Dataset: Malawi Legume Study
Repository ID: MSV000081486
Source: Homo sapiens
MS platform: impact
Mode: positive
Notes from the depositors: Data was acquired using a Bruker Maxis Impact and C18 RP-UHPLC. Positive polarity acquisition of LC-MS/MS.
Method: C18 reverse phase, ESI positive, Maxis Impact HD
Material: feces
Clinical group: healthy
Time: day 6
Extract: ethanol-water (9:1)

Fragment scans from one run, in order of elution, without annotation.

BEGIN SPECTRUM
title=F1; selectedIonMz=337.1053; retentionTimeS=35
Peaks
84.079,"474"
149.014,"553"
173.016,"632"
179.024,"553"
183.041,"421"
214.120,"658"
228.032,"447"
233.062,"921"
233.972,"632"
237.031,"710"
239.093,"553"
240.863,"632"
258.955,"500"
271.037,"447"
274.173,"710"
301.050,"474"
314.221,"789"
319.194,"421"
337.106,"10000"
END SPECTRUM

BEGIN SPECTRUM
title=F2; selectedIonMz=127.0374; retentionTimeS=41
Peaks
84.957,"4895"
96.992,"597"
127.039,"10000"
END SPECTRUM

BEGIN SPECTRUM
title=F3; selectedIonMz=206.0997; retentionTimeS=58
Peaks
118.065,"642"
130.064,"447"
132.081,"803"
143.073,"734"
144.081,"1089"
146.060,"5161"
188.044,"447"
188.072,"10000"
189.075,"1422"
190.074,"447"
END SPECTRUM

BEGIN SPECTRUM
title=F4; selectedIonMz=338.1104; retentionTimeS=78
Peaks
140.984,"802"
156.076,"844"
159.010,"1350"
218.040,"844"
219.974,"844"
230.892,"1013"
236.936,"1182"
256.120,"1182"
265.915,"970"
270.952,"1097"
276.882,"1477"
276.978,"844"
284.148,"1224"
293.133,"1182"
304.167,"1013"
319.210,"970"
325.002,"1224"
326.959,"1435"
331.218,"928"
333.215,"1013"
333.368,"928"
338.106,"10000"
END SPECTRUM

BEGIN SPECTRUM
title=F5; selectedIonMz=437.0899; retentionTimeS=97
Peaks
162.055,"2338"
173.997,"1127"
181.132,"1155"
228.060,"648"
228.993,"873"
230.043,"10000"
232.052,"648"
313.017,"901"
321.922,"845"
356.109,"676"
357.140,"1409"
360.942,"986"
373.968,"901"
384.410,"760"
395.081,"648"
397.014,"789"
400.143,"845"
408.441,"817"
411.092,"901"
423.651,"704"
426.507,"704"
437.093,"760"
END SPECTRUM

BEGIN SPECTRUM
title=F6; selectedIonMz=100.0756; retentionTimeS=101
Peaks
97.001,"828"
100.076,"10000"
END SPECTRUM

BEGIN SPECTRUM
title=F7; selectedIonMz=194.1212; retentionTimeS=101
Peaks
135.044,"1047"
148.022,"576"
170.945,"733"
182.034,"654"
194.117,"10000"
END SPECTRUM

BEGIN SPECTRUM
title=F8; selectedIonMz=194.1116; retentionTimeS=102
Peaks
116.997,"6973"
131.000,"4651"
133.019,"5115"
135.043,"10000"
156.985,"3720"
165.009,"4881"
170.974,"8372"
END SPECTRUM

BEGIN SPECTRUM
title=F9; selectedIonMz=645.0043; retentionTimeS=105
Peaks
300.043,"4783"
344.031,"4130"
354.848,"4130"
363.119,"5217"
365.875,"4565"
372.898,"5866"
391.053,"4348"
440.082,"5431"
448.419,"6300"
479.006,"6735"
495.122,"3694"
517.165,"4348"
542.636,"8696"
555.672,"6083"
586.884,"3476"
611.303,"4130"
614.895,"3911"
622.008,"3476"
622.059,"8909"
627.089,"5648"
645.010,"10000"
END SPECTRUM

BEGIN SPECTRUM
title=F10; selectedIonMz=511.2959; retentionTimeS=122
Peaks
97.067,"911"
181.065,"751"
187.078,"1528"
210.915,"778"
234.064,"724"
267.060,"1287"
288.003,"697"
306.994,"778"
324.121,"724"
328.847,"724"
339.218,"1313"
345.200,"697"
355.197,"778"
384.825,"778"
389.088,"724"
422.179,"831"
437.204,"1153"
475.511,"938"
485.135,"697"
486.223,"831"
494.312,"778"
511.296,"10000"
END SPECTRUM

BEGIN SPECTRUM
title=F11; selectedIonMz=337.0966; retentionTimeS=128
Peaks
86.096,"4033"
129.103,"4736"
135.906,"3683"
136.076,"10000"
151.148,"4386"
162.104,"4911"
182.069,"4386"
195.090,"3683"
210.110,"4208"
238.125,"3508"
253.070,"3333"
258.144,"4911"
266.246,"4386"
267.042,"3508"
279.882,"4033"
285.066,"5789"
290.183,"4386"
323.948,"5086"
330.918,"4561"
331.216,"9822"
335.187,"4911"
335.230,"6139"
END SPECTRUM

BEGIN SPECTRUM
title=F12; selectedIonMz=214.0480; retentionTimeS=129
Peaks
84.961,"912"
121.031,"884"
125.987,"884"
143.984,"801"
154.133,"497"
156.981,"608"
162.007,"470"
165.009,"829"
174.035,"1022"
177.129,"497"
180.017,"608"
187.113,"663"
197.121,"884"
201.049,"718"
212.108,"635"
214.049,"10000"
END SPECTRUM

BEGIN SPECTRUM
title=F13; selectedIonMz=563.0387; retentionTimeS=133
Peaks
156.016,"957"
213.980,"507"
266.130,"488"
271.035,"1482"
272.036,"713"
278.122,"544"
293.012,"10000"
294.021,"657"
295.012,"2101"
311.022,"676"
329.183,"544"
345.007,"1069"
362.982,"657"
420.971,"525"
462.023,"525"
464.887,"563"
467.020,"507"
473.834,"507"
475.522,"676"
494.451,"582"
533.954,"826"
539.238,"657"
END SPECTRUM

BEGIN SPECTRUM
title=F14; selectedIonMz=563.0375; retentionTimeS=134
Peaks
271.029,"1146"
272.033,"511"
293.013,"10000"
294.013,"1031"
295.015,"670"
311.027,"617"
END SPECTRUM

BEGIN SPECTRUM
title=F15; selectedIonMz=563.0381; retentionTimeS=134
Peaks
156.009,"1126"
245.048,"407"
271.029,"760"
273.028,"475"
290.011,"529"
293.015,"10000"
294.017,"2117"
295.017,"651"
311.035,"1031"
312.043,"407"
345.000,"529"
363.978,"448"
369.197,"570"
391.104,"489"
461.996,"475"
506.773,"448"
518.998,"434"
END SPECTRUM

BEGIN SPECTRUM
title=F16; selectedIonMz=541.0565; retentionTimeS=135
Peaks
92.047,"1268"
116.025,"721"
144.065,"721"
156.011,"8037"
171.117,"746"
195.088,"796"
218.079,"846"
239.986,"796"
271.033,"10000"
272.037,"1965"
273.029,"1467"
326.142,"721"
338.970,"746"
345.004,"1642"
363.014,"721"
381.417,"821"
401.360,"870"
460.025,"821"
481.898,"746"
489.306,"1318"
500.973,"746"
527.290,"771"
END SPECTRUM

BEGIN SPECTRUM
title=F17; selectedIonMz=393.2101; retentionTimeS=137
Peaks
116.068,"224"
135.060,"160"
204.083,"155"
216.090,"1074"
226.070,"190"
235.029,"155"
239.938,"190"
240.088,"326"
279.132,"199"
285.987,"199"
300.058,"209"
300.111,"923"
301.110,"224"
303.185,"219"
337.075,"170"
361.128,"219"
368.056,"155"
371.348,"243"
375.138,"481"
376.149,"185"
391.187,"155"
393.210,"10000"
END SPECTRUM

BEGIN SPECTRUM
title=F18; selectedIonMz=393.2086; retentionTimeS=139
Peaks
118.067,"923"
182.085,"862"
183.111,"831"
184.111,"769"
197.064,"831"
199.031,"769"
200.057,"1200"
216.090,"1570"
228.987,"1230"
245.233,"1477"
257.112,"831"
261.088,"892"
274.929,"923"
283.099,"892"
284.283,"923"
296.101,"892"
320.897,"892"
329.743,"831"
341.169,"954"
353.976,"1016"
385.725,"954"
393.212,"10000"
END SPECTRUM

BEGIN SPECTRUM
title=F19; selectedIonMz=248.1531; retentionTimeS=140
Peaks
84.078,"1162"
100.076,"593"
107.050,"952"
112.112,"1768"
119.047,"704"
155.121,"2817"
172.144,"494"
183.002,"457"
197.132,"482"
198.077,"618"
204.040,"569"
210.065,"1459"
218.136,"1372"
225.055,"569"
225.092,"10000"
226.094,"1594"
227.099,"655"
228.928,"643"
229.204,"4956"
230.202,"952"
240.139,"581"
248.153,"8135"
END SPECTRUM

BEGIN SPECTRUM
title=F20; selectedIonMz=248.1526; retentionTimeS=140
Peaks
84.081,"267"
112.110,"709"
119.048,"439"
120.054,"275"
129.140,"518"
155.119,"2155"
178.074,"255"
212.178,"595"
225.091,"6201"
226.096,"1456"
227.149,"732"
229.201,"2413"
230.207,"652"
240.143,"435"
248.154,"10000"
END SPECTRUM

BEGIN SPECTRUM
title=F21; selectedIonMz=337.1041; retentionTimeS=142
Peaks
86.089,"569"
95.049,"569"
132.067,"525"
154.058,"809"
159.090,"657"
171.113,"1378"
172.118,"525"
191.024,"547"
195.018,"613"
219.018,"547"
221.100,"591"
239.304,"831"
241.214,"657"
249.084,"547"
270.001,"569"
294.142,"569"
306.679,"657"
309.065,"1248"
314.139,"591"
321.335,"635"
332.893,"700"
337.106,"10000"
END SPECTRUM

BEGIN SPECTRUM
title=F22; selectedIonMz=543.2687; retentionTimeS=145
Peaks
83.063,"683"
185.095,"607"
195.087,"816"
231.993,"645"
233.121,"873"
279.097,"721"
279.135,"10000"
280.135,"740"
281.139,"645"
316.126,"645"
325.186,"892"
328.981,"816"
336.204,"1348"
390.929,"702"
416.148,"588"
426.303,"1252"
439.158,"1082"
446.179,"588"
472.679,"645"
474.964,"588"
483.173,"892"
510.204,"740"
END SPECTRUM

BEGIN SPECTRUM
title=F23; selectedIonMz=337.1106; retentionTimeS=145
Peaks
84.078,"5510"
131.090,"5101"
132.103,"4899"
187.032,"5308"
193.101,"5717"
198.024,"5308"
219.997,"4899"
225.015,"4899"
240.028,"6939"
250.126,"5101"
253.125,"6328"
254.752,"6121"
271.069,"5101"
273.199,"5101"
292.911,"5510"
305.087,"10000"
318.141,"6939"
319.120,"7348"
327.151,"7348"
331.205,"5717"
332.041,"4899"
335.168,"5308"
END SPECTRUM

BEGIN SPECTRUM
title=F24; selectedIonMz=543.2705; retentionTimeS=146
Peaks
120.082,"636"
165.106,"636"
169.057,"636"
169.127,"965"
171.109,"1075"
195.092,"1470"
220.928,"614"
279.135,"10000"
280.134,"1338"
283.104,"811"
292.054,"702"
298.025,"680"
306.038,"833"
316.159,"855"
324.134,"1096"
414.205,"702"
453.253,"636"
486.298,"789"
500.493,"746"
510.200,"1140"
511.191,"680"
525.285,"702"
END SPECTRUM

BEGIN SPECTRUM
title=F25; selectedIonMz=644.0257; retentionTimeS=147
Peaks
164.020,"8648"
255.034,"8379"
290.112,"7297"
298.969,"6489"
345.904,"7027"
356.939,"9731"
386.109,"8110"
403.083,"6489"
444.364,"7841"
445.254,"7297"
446.070,"8648"
466.031,"6489"
467.409,"6489"
468.036,"6758"
518.523,"7571"
539.215,"10000"
540.981,"6758"
554.066,"6758"
556.686,"7027"
563.306,"7027"
577.820,"9731"
596.806,"8923"
END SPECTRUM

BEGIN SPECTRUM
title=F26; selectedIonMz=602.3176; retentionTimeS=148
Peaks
229.157,"1211"
242.152,"2856"
243.137,"1490"
244.092,"3105"
258.948,"994"
260.163,"5591"
284.015,"1056"
310.176,"2578"
315.167,"963"
344.157,"1646"
372.196,"1242"
410.862,"963"
422.431,"994"
429.146,"1025"
465.075,"963"
472.231,"1025"
474.651,"1118"
486.389,"994"
497.738,"963"
584.296,"1180"
600.337,"2515"
602.315,"10000"
END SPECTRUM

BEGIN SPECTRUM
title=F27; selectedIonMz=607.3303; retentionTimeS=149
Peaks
132.103,"1433"
173.129,"3584"
193.061,"1075"
201.128,"1921"
212.100,"1205"
215.137,"2019"
260.162,"2117"
276.112,"1140"
284.166,"1108"
285.152,"1140"
288.149,"1857"
303.364,"1108"
320.186,"1108"
327.224,"1205"
375.191,"1857"
407.236,"1400"
438.973,"1108"
516.418,"1042"
534.194,"1075"
588.176,"1075"
604.327,"1238"
607.329,"10000"
END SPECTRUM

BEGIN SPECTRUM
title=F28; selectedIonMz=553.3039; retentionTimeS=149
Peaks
171.147,"1481"
264.098,"1089"
264.136,"726"
326.793,"810"
358.835,"838"
376.036,"922"
392.922,"922"
395.192,"978"
402.909,"698"
437.196,"726"
445.272,"922"
446.376,"922"
451.190,"698"
471.114,"754"
489.197,"726"
506.220,"838"
506.990,"782"
531.602,"838"
537.121,"754"
537.201,"838"
547.296,"894"
553.303,"10000"
END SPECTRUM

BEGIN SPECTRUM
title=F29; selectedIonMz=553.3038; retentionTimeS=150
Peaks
100.072,"1415"
147.118,"987"
183.150,"1118"
192.061,"1086"
258.171,"987"
279.140,"1415"
311.167,"1118"
358.066,"1020"
371.226,"987"
393.857,"1184"
438.670,"1086"
458.501,"1053"
459.253,"1547"
470.492,"1020"
471.903,"1283"
472.493,"1020"
477.264,"1053"
478.516,"1217"
489.243,"1283"
500.394,"987"
551.206,"1086"
553.305,"10000"
END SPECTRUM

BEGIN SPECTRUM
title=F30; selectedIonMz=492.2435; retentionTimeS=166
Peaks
129.102,"1880"
155.118,"872"
173.130,"2070"
174.130,"1144"
187.984,"845"
214.160,"954"
261.060,"1063"
264.752,"1008"
269.176,"872"
277.120,"927"
293.124,"845"
301.206,"1063"
319.884,"899"
369.148,"845"
376.914,"1035"
379.157,"3569"
410.230,"1008"
418.701,"1335"
455.856,"845"
489.738,"1499"
490.230,"1117"
492.243,"10000"
END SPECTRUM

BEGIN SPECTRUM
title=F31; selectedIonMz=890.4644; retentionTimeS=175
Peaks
82.881,"825"
120.081,"2225"
199.103,"700"
227.108,"1175"
244.054,"975"
246.132,"875"
340.185,"1475"
341.190,"1075"
379.929,"700"
434.313,"700"
457.269,"1700"
458.278,"825"
496.192,"900"
547.243,"825"
571.928,"750"
590.087,"850"
598.854,"825"
600.734,"775"
673.023,"800"
685.137,"825"
886.500,"875"
890.457,"10000"
END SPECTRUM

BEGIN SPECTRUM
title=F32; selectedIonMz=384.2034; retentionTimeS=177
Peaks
120.077,"743"
161.975,"718"
172.144,"743"
185.065,"767"
186.121,"792"
187.141,"817"
201.115,"866"
209.092,"792"
211.040,"767"
214.123,"1436"
216.136,"866"
217.098,"842"
237.968,"743"
251.003,"1213"
259.125,"1312"
260.126,"10000"
261.127,"1708"
270.806,"767"
342.052,"718"
377.207,"743"
377.875,"916"
384.201,"5146"
END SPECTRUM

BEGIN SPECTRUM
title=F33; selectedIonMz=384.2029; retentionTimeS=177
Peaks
83.055,"806"
111.074,"1022"
121.088,"699"
145.052,"1586"
146.052,"726"
165.106,"833"
174.989,"833"
184.089,"1425"
186.127,"833"
259.122,"1371"
259.984,"941"
260.127,"10000"
261.031,"860"
261.130,"5083"
322.964,"726"
324.664,"779"
331.173,"968"
333.005,"1102"
336.865,"833"
344.959,"753"
357.137,"779"
384.204,"7876"
END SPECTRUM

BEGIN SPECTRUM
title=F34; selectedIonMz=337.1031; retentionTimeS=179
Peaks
133.091,"518"
136.074,"842"
140.118,"713"
152.998,"540"
166.978,"648"
178.087,"540"
187.150,"626"
228.182,"562"
234.937,"691"
235.099,"605"
255.046,"583"
256.006,"605"
269.115,"605"
301.124,"648"
301.930,"562"
304.071,"583"
314.099,"734"
315.893,"605"
327.708,"540"
331.228,"605"
334.024,"648"
337.103,"10000"
END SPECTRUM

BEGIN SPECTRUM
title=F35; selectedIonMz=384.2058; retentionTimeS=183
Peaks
86.098,"1021"
140.068,"554"
157.103,"502"
171.092,"571"
201.112,"623"
205.133,"900"
215.143,"761"
216.085,"519"
228.129,"502"
243.095,"519"
255.081,"796"
259.132,"2578"
260.128,"10000"
261.132,"1799"
303.722,"605"
316.158,"605"
331.231,"657"
333.239,"986"
356.386,"588"
380.974,"848"
382.193,"554"
384.200,"5190"
END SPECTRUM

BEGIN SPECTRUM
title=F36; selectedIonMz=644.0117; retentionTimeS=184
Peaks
214.930,"1531"
316.194,"844"
348.011,"844"
354.143,"1282"
370.098,"938"
407.854,"875"
426.452,"844"
431.060,"844"
450.828,"844"
471.130,"1031"
471.975,"1188"
480.584,"875"
495.889,"1031"
503.080,"844"
507.278,"969"
507.912,"844"
513.430,"844"
524.250,"875"
524.759,"844"
635.902,"906"
640.887,"906"
644.013,"10000"
END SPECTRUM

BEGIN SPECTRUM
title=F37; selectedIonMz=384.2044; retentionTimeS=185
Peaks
121.089,"789"
162.058,"923"
171.088,"878"
174.103,"789"
196.102,"833"
198.099,"1149"
201.114,"3198"
203.955,"946"
215.128,"1509"
217.093,"789"
243.162,"856"
244.884,"789"
247.212,"1261"
259.132,"3694"
260.128,"10000"
261.131,"2996"
274.017,"766"
313.226,"969"
313.992,"1081"
337.230,"833"
344.659,"766"
384.201,"5205"
END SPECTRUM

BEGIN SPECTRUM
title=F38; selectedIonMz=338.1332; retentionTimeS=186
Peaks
120.081,"6574"
121.102,"7427"
136.075,"5429"
164.056,"8860"
166.090,"5716"
176.938,"7714"
202.053,"7714"
207.058,"7144"
213.948,"5716"
215.121,"7144"
236.031,"7427"
251.158,"7427"
252.991,"6287"
263.905,"5716"
269.908,"7144"
270.113,"6287"
274.915,"7714"
279.020,"6857"
294.963,"6574"
325.650,"6574"
331.222,"10000"
336.276,"6857"
END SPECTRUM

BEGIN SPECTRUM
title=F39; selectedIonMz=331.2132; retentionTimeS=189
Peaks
125.086,"610"
133.066,"610"
134.095,"583"
141.066,"716"
146.061,"637"
149.055,"1379"
166.053,"822"
167.926,"610"
175.066,"796"
189.100,"583"
197.076,"769"
221.117,"743"
226.117,"981"
229.050,"716"
255.146,"796"
256.908,"849"
280.107,"610"
280.169,"743"
300.070,"796"
323.840,"610"
329.196,"1830"
331.212,"10000"
END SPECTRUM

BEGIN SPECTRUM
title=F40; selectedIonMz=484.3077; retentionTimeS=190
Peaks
133.060,"853"
139.094,"746"
140.073,"1360"
217.126,"1120"
219.927,"880"
223.155,"800"
255.972,"960"
291.218,"826"
297.785,"800"
319.090,"960"
339.209,"853"
355.984,"960"
394.072,"800"
396.100,"800"
413.830,"800"
418.982,"853"
420.285,"826"
427.240,"880"
439.291,"1040"
447.517,"1147"
481.322,"1040"
484.307,"10000"
END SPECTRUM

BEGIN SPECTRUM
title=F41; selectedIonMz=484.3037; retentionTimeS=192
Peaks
86.097,"865"
115.088,"1043"
139.125,"738"
144.996,"865"
156.081,"814"
189.065,"1043"
208.149,"840"
209.128,"891"
282.123,"891"
290.712,"992"
298.225,"712"
356.124,"764"
360.067,"712"
422.131,"738"
429.228,"942"
438.294,"2137"
449.029,"1221"
449.245,"738"
458.208,"764"
464.244,"712"
477.749,"814"
484.304,"10000"
END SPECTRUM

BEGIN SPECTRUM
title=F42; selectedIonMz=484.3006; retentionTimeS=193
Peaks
83.082,"635"
88.037,"742"
100.075,"551"
110.075,"1165"
136.935,"614"
156.079,"2649"
176.977,"593"
232.032,"635"
239.065,"657"
265.034,"720"
280.150,"593"
284.241,"614"
308.836,"593"
344.706,"784"
393.227,"551"
394.447,"699"
417.416,"572"
438.290,"678"
461.973,"572"
481.408,"657"
482.285,"1420"
484.301,"10000"
END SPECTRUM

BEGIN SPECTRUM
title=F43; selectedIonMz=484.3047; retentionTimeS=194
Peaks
86.097,"397"
110.070,"896"
117.995,"397"
143.016,"435"
182.083,"538"
210.119,"486"
279.899,"717"
341.249,"384"
345.116,"743"
362.749,"525"
414.991,"410"
415.091,"486"
416.706,"640"
428.034,"486"
438.304,"820"
458.764,"410"
460.003,"423"
461.843,"474"
474.722,"397"
480.228,"397"
482.197,"486"
484.301,"10000"
END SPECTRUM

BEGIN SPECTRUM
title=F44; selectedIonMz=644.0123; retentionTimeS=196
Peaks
158.925,"1331"
160.142,"1201"
169.133,"1104"
202.057,"1039"
215.119,"1039"
215.146,"1266"
293.071,"1006"
347.174,"1104"
406.010,"1006"
407.973,"1006"
410.791,"1299"
414.729,"1006"
445.057,"1169"
447.005,"1006"
474.044,"1071"
485.292,"1818"
499.029,"1234"
528.808,"1331"
530.699,"1006"
542.044,"1136"
565.518,"1364"
644.006,"10000"
END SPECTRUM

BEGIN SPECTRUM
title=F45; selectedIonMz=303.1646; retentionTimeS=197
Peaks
121.087,"1075"
124.075,"1399"
126.998,"461"
134.096,"427"
162.090,"529"
172.081,"563"
172.957,"444"
179.094,"444"
180.066,"461"
180.102,"10000"
181.109,"1758"
188.067,"410"
189.122,"478"
237.116,"682"
242.108,"631"
251.114,"495"
256.087,"785"
267.919,"427"
280.941,"461"
284.099,"580"
285.128,"461"
293.200,"495"
END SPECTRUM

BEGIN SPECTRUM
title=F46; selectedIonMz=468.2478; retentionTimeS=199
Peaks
112.087,"781"
124.961,"927"
156.084,"1024"
180.091,"732"
202.054,"829"
211.124,"1171"
225.141,"854"
226.168,"781"
239.005,"1073"
285.157,"3586"
304.923,"903"
308.946,"732"
343.166,"1537"
344.171,"10000"
345.171,"1805"
386.283,"1049"
408.689,"1146"
413.424,"878"
435.935,"756"
443.265,"878"
466.272,"1024"
466.302,"1049"
END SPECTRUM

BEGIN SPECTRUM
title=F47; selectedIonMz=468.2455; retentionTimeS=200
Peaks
120.080,"828"
134.095,"807"
140.071,"911"
211.125,"1904"
220.975,"704"
225.149,"1014"
257.110,"807"
271.142,"1139"
280.068,"870"
285.145,"1118"
285.164,"1449"
343.165,"1056"
344.172,"6914"
345.175,"3127"
352.252,"704"
360.958,"973"
438.713,"994"
447.522,"704"
466.205,"1180"
466.252,"828"
466.290,"1077"
468.248,"10000"
END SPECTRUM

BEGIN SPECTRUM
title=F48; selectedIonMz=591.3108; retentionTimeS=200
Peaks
90.118,"1211"
184.104,"1211"
187.149,"1661"
211.136,"1349"
251.154,"1869"
261.988,"1177"
282.075,"1107"
291.089,"1211"
299.148,"1107"
316.982,"1107"
333.348,"1142"
336.871,"1281"
341.027,"1142"
343.165,"10000"
344.172,"1246"
353.971,"1246"
467.244,"1488"
515.408,"1211"
540.976,"1142"
542.934,"1211"
589.303,"1142"
591.314,"6436"
END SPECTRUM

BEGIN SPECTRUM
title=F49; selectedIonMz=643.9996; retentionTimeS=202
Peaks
143.077,"8039"
163.074,"8690"
169.112,"10000"
217.057,"5869"
264.069,"5651"
301.136,"9563"
382.125,"6738"
383.440,"6083"
407.233,"5869"
407.345,"5869"
431.095,"5869"
457.893,"5651"
459.744,"7607"
463.721,"7170"
478.131,"5869"
481.518,"5869"
526.300,"5651"
533.870,"6738"
534.538,"6083"
562.082,"7821"
614.589,"8039"
641.703,"8258"
END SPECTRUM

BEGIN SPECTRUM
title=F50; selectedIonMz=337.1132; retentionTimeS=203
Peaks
78.985,"5749"
92.961,"9498"
129.097,"5749"
137.033,"6251"
140.061,"6502"
141.066,"5502"
177.976,"10000"
179.004,"6749"
179.039,"9004"
185.106,"5000"
227.092,"5502"
228.128,"7000"
257.144,"6749"
289.962,"6251"
293.982,"5502"
295.077,"5502"
307.843,"5749"
307.965,"6251"
315.114,"5749"
315.158,"9004"
332.231,"6502"
335.161,"8251"
END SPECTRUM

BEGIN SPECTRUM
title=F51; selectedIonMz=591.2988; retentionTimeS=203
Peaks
218.166,"558"
235.147,"540"
309.075,"486"
334.183,"721"
343.170,"10000"
344.172,"1117"
357.863,"558"
371.328,"504"
378.187,"522"
406.276,"576"
409.275,"540"
455.546,"576"
468.241,"937"
470.850,"667"
484.495,"504"
487.043,"667"
496.234,"540"
500.454,"649"
507.106,"540"
545.145,"576"
562.203,"811"
588.807,"612"
END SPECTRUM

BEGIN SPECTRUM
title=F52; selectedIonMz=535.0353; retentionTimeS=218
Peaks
104.054,"1000"
120.082,"883"
183.953,"1970"
188.076,"3118"
200.950,"1118"
201.965,"1559"
210.046,"912"
259.987,"1118"
261.040,"1059"
280.199,"1059"
301.003,"941"
302.988,"7354"
303.982,"1442"
307.121,"1912"
338.848,"1147"
340.415,"1235"
347.964,"1705"
348.974,"3765"
350.002,"1059"
445.837,"1323"
474.088,"1030"
535.033,"10000"
END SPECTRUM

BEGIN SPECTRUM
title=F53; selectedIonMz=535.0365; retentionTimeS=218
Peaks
188.073,"1965"
201.965,"1276"
300.974,"1345"
301.976,"1345"
302.960,"1414"
302.994,"5518"
303.982,"2137"
348.975,"2311"
349.968,"1552"
382.860,"1448"
393.213,"1655"
411.217,"2759"
412.213,"1276"
430.228,"1965"
461.209,"1276"
465.259,"3035"
471.139,"2000"
483.260,"2861"
508.926,"1276"
511.259,"4758"
533.047,"1759"
535.033,"10000"
END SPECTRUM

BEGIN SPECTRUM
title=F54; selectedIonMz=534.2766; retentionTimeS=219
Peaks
157.075,"1595"
330.142,"1569"
347.974,"1037"
393.202,"1037"
402.013,"1197"
411.209,"1569"
429.233,"5347"
447.237,"4521"
448.239,"2340"
451.223,"1197"
464.848,"1037"
465.250,"5317"
466.246,"1144"
474.165,"1223"
480.054,"1304"
483.259,"5933"
484.265,"2128"
503.479,"1170"
504.057,"1091"
511.255,"10000"
512.194,"1197"
512.264,"3059"
END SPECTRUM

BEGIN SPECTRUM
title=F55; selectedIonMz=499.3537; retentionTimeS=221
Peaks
130.053,"865"
132.080,"1027"
160.132,"1838"
185.172,"865"
207.036,"865"
208.109,"838"
214.122,"865"
215.141,"1783"
227.173,"865"
241.956,"838"
242.183,"892"
318.969,"865"
339.948,"1054"
342.207,"1324"
344.411,"919"
366.138,"838"
388.656,"865"
408.080,"892"
438.476,"919"
447.874,"865"
455.265,"1027"
499.352,"10000"
END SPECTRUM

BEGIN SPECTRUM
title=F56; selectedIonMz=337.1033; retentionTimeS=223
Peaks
109.090,"380"
125.082,"777"
126.085,"446"
171.019,"397"
184.113,"380"
186.072,"413"
188.081,"380"
191.036,"876"
217.047,"397"
223.091,"397"
224.941,"397"
276.012,"430"
277.036,"380"
291.363,"777"
315.133,"479"
318.086,"512"
319.683,"479"
321.251,"430"
324.141,"1736"
325.139,"397"
327.039,"413"
337.104,"10000"
END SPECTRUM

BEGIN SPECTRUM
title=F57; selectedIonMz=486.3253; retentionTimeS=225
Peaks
120.081,"1148"
197.113,"740"
213.160,"816"
236.960,"765"
238.089,"714"
257.985,"944"
280.962,"1071"
296.104,"791"
322.179,"714"
353.249,"1505"
355.703,"714"
412.924,"995"
421.855,"1046"
435.059,"867"
438.296,"1327"
446.884,"1097"
452.219,"1174"
461.509,"893"
465.911,"791"
468.308,"867"
484.314,"1786"
486.325,"10000"
END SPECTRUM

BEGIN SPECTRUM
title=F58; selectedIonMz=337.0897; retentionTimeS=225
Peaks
84.081,"2500"
116.993,"3438"
124.076,"5417"
125.082,"7083"
133.065,"2603"
140.853,"2812"
181.001,"2603"
183.104,"2915"
216.981,"2812"
239.186,"2500"
245.074,"2500"
253.193,"2395"
254.986,"2500"
272.076,"3959"
290.952,"2500"
296.364,"2603"
301.105,"2915"
310.913,"2500"
313.916,"2603"
324.121,"6876"
324.144,"10000"
331.101,"2603"
END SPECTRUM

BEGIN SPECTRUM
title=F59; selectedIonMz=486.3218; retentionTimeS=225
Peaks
86.101,"625"
120.083,"400"
156.073,"475"
175.150,"438"
216.131,"388"
250.102,"413"
316.183,"388"
334.091,"425"
343.076,"550"
352.236,"600"
353.246,"562"
369.679,"413"
370.943,"438"
389.022,"475"
415.199,"388"
448.923,"500"
467.137,"413"
468.300,"413"
471.254,"438"
483.923,"450"
484.296,"1300"
486.324,"10000"
END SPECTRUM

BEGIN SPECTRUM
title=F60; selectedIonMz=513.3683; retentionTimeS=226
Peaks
145.105,"1010"
183.120,"909"
199.152,"909"
208.062,"1187"
217.149,"808"
227.146,"833"
228.105,"934"
307.135,"859"
337.251,"934"
356.118,"985"
358.096,"859"
394.303,"833"
407.428,"909"
412.247,"783"
430.196,"783"
447.074,"934"
458.214,"884"
462.266,"3384"
463.362,"808"
477.910,"884"
480.279,"1414"
513.366,"10000"
END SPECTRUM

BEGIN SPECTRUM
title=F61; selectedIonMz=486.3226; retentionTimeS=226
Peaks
130.051,"283"
145.053,"292"
166.086,"283"
195.124,"310"
259.163,"283"
276.163,"310"
311.185,"301"
332.355,"327"
337.198,"310"
353.253,"708"
389.727,"327"
427.206,"319"
433.913,"301"
441.539,"487"
445.421,"292"
460.985,"327"
468.376,"416"
473.107,"292"
483.139,"372"
483.210,"416"
484.306,"1080"
486.323,"10000"
END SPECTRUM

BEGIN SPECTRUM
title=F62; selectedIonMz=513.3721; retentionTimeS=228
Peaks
126.021,"2323"
146.061,"820"
147.121,"1476"
208.067,"1257"
209.126,"1584"
213.164,"901"
227.146,"1038"
235.083,"901"
294.941,"820"
309.260,"984"
319.250,"1503"
337.191,"1011"
388.206,"1038"
399.045,"847"
412.691,"1175"
444.801,"956"
462.265,"3989"
463.274,"901"
474.038,"901"
480.231,"1066"
498.288,"1448"
513.371,"10000"
END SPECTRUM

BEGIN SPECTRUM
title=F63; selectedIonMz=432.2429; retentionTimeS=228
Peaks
132.102,"760"
189.109,"965"
196.095,"848"
240.105,"2192"
258.080,"818"
270.106,"1404"
276.126,"789"
279.205,"1024"
284.133,"1024"
292.218,"848"
293.211,"1257"
310.085,"906"
368.232,"1024"
369.096,"789"
374.712,"906"
398.451,"789"
414.232,"1783"
417.096,"906"
421.025,"818"
430.154,"848"
430.222,"1637"
432.241,"10000"
END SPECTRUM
